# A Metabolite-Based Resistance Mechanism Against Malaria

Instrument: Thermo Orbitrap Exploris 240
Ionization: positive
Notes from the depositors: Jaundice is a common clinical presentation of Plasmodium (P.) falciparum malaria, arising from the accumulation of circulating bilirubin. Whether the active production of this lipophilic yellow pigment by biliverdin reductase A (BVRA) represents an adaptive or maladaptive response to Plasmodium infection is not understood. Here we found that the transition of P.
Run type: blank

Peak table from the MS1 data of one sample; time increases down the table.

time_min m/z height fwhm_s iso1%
10.51 146.117 1.1e4 21 -
10.52 182.985 1.2e4 75 -
10.52 296.258 1.1e4 81 -
10.52 301.875 1.0e4 37 -
10.52 628.498 9.9e3 10 -
10.54 224.128 2.1e4 247 -
10.54 363.310 1.0e4 47 -
10.54 214.180 9.7e3 18 -
10.54 195.110 9.4e3 13 -
10.55 365.345 1.2e4 69 -
10.55 345.231 1.1e4 129 -
10.55 332.320 1.1e4 8 -
10.55 332.343 1.1e4 15 -
10.55 132.065 1.0e4 29 -
10.55 278.892 9.5e3 40 -
10.57 172.169 1.2e4 27 -
10.57 276.195 9.5e3 22 -
10.58 102.127 1.3e5 31 -
10.58 352.305 1.2e4 41 -
10.58 72.044 1.1e4 28 -
10.58 172.115 1.1e4 17 -
10.60 368.864 1.1e4 14 -
10.61 436.399 1.5e4 34 -
10.61 74.105 1.1e4 17 -
10.63 185.988 3.7e4 7 -
10.63 169.097 1.4e4 127 -
10.63 185.128 1.2e4 67 -
10.63 497.423 9.7e3 19 -
10.64 74.098 5.4e4 4 -
10.64 177.113 1.5e4 38 -
10.64 202.915 1.1e4 34 -
10.64 178.035 1.0e4 14 -
10.66 284.910 9.6e3 12 -
10.67 139.086 1.1e4 17 -
10.67 280.211 1.0e4 18 -
10.69 524.360 1.1e4 17 -
10.70 101.071 1.3e4 139 -
10.72 354.248 1.0e4 18 -
10.74 185.988 3.8e4 65 -
10.74 194.975 2.1e4 216 -
10.74 192.159 1.1e4 79 -
10.74 186.148 9.9e3 16 -
10.75 352.232 1.2e4 86 -
10.77 384.310 1.4e4 119 -
10.77 316.248 1.1e4 7 -
10.78 212.164 1.1e4 28 -
10.78 169.170 9.8e3 17 -
10.80 288.180 1.1e4 15 -
10.80 370.279 1.1e4 48 -
10.80 318.227 1.0e4 30 -
10.80 214.180 9.7e3 11 -
10.81 180.894 1.9e4 50 -
10.81 330.227 1.3e4 20 -
10.81 312.237 1.3e4 108 -
10.81 155.106 1.2e4 48 -
10.81 571.460 1.1e4 15 -
10.81 337.314 9.5e3 44 -
10.83 142.938 2.5e4 47 -
10.83 164.920 1.9e4 78 -
10.83 207.159 1.0e4 6 -
10.83 305.156 9.8e3 25 -
10.83 332.206 9.6e3 26 -
10.84 323.884 1.1e4 27 -
10.86 392.373 2.0e4 84 -
10.86 268.175 1.1e4 56 -
10.87 658.509 1.2e4 42 -
10.87 157.170 1.2e4 45 -
10.87 252.188 1.2e4 25 -
10.87 227.127 9.5e3 6 -
10.87 146.154 9.4e3 18 -
10.89 258.929 1.7e4 20 -
10.89 286.887 1.0e4 7 -
10.89 259.927 9.9e3 14 -
10.89 218.978 9.8e3 15 -
10.90 74.105 1.1e4 20 -
10.90 156.113 1.1e4 36 -
10.92 237.945 2.3e4 58 -
10.94 237.169 1.3e4 173 -
10.94 112.050 1.1e4 32 -
10.95 219.023 2.2e4 10 -
10.95 299.963 1.9e4 6 -
10.95 213.015 1.7e4 6 -
10.95 298.965 1.1e4 5 -
10.97 197.041 5.6e4 7 -
10.97 135.066 4.0e4 7 -
10.97 251.021 3.5e4 6 -
10.97 273.003 2.6e4 5 -
10.97 232.050 2.4e4 6 -
10.97 152.073 2.3e4 7 -
10.97 259.011 1.6e4 8 -
10.97 218.974 1.5e4 55 -
10.97 88.058 1.5e4 5 -
10.97 250.023 1.3e4 6 -
10.97 168.157 1.2e4 23 -
10.97 155.081 1.1e4 11 -
10.97 184.144 1.1e4 54 -
10.97 127.123 1.0e4 41 -
10.97 289.935 9.9e3 8 -
10.97 137.107 9.7e3 18 -
10.98 106.068 1.3e4 5 -
10.98 223.154 1.2e4 189 -
10.98 101.059 1.1e4 13 -
10.98 286.237 9.9e3 17 -
11.00 375.304 2.0e4 60 -
11.00 270.191 1.0e4 20 -
11.00 76.094 1.0e4 27 -
11.00 173.117 9.7e3 18 -
11.01 433.283 9.8e3 11 -
11.01 225.196 9.8e3 7 -
11.03 185.184 2.2e4 204 -
11.03 177.159 1.1e4 22 -
11.03 155.118 9.6e3 10 -
11.04 368.864 1.2e4 21 -
11.04 173.136 1.2e4 41 -
11.04 183.944 1.1e4 7 -
11.04 245.935 9.7e3 69 -
11.04 115.094 9.7e3 7 -
11.04 389.257 9.5e3 13 -
11.06 324.237 1.2e4 140 -
11.06 367.268 1.1e4 32 -
11.06 382.279 1.0e4 20 -
11.06 288.180 9.9e3 17 -
11.06 214.180 9.4e3 14 -
11.07 161.164 1.4e4 47 -
11.07 172.106 1.1e4 117 -
11.07 346.222 1.1e4 118 -
11.07 304.175 1.1e4 23 -
11.09 259.927 9.4e3 18 -
11.14 330.227 1.2e4 58 -
11.14 98.060 1.2e4 30 -
11.14 144.102 1.1e4 52 -
11.14 354.248 9.6e3 22 -
11.15 177.113 1.2e4 17 -
11.15 453.397 1.1e4 31 -
11.15 345.231 9.8e3 40 -
11.17 236.947 1.6e4 60 -
11.17 370.279 1.1e4 18 -
11.18 426.305 1.2e4 92 -
11.18 313.837 1.0e4 16 -
11.21 177.951 1.2e4 155 -
11.21 216.922 1.1e4 46 -
11.21 360.237 1.0e4 28 -
11.21 172.115 1.0e4 19 -
11.21 363.310 9.9e3 17 -
11.23 524.360 1.2e4 10 -
11.23 137.107 9.8e3 16 -
11.23 254.881 9.5e3 20 -
11.24 358.206 1.2e4 74 -
11.24 200.164 1.1e4 14 -
11.26 292.887 9.6e3 29 -
11.27 332.317 1.2e4 115 -
11.27 296.865 1.1e4 29 -
11.27 331.118 1.0e4 32 -
11.29 161.164 1.2e4 24 -
11.30 308.279 1.0e4 20 -
11.32 350.845 1.0e4 11 -
11.32 342.211 1.0e4 54 -
11.32 314.268 9.9e3 73 -
11.32 335.909 9.8e3 20 -
11.33 297.863 1.4e4 63 -
11.33 101.071 1.4e4 202 -
11.36 308.090 4.5e4 10 -
11.36 276.195 1.1e4 66 -
11.36 365.345 1.0e4 79 -
11.36 153.138 9.9e3 41 -
11.36 280.263 9.6e3 23 -
11.38 288.180 1.0e4 51 -
11.38 274.141 9.5e3 42 -
11.38 146.154 9.4e3 50 -
11.39 322.868 1.1e4 65 -
11.39 184.144 1.1e4 13 -
11.39 644.493 1.1e4 30 -
11.39 207.159 1.1e4 9 -
11.39 409.371 1.0e4 49 -
11.41 369.862 1.3e4 48 -
11.41 284.187 9.7e3 20 -
11.43 202.227 2.8e4 60 -
11.43 73.084 9.9e3 47 -
11.44 337.313 1.1e4 34 -
11.46 157.170 1.7e4 21 -
11.46 310.230 1.1e4 11 -
11.46 268.175 1.0e4 30 -
11.46 354.248 9.9e3 39 -
11.50 480.334 1.2e4 32 -
11.52 313.837 1.2e4 28 -
11.53 382.279 1.0e4 66 -
11.56 332.873 1.0e4 14 -
11.58 76.094 1.1e4 39 -
11.58 155.106 1.1e4 26 -
11.58 296.206 1.1e4 18 -
11.60 307.892 2.0e4 10 -
11.60 278.893 1.3e4 28 -
11.60 227.127 1.0e4 17 -
11.61 74.105 1.2e4 17 -
11.61 215.983 1.2e4 13 -
11.63 257.222 1.5e4 177 -
11.63 351.843 1.1e4 8 -
11.63 186.148 9.5e3 45 -
11.64 198.148 1.1e4 67 -
11.66 305.912 1.3e4 36 -
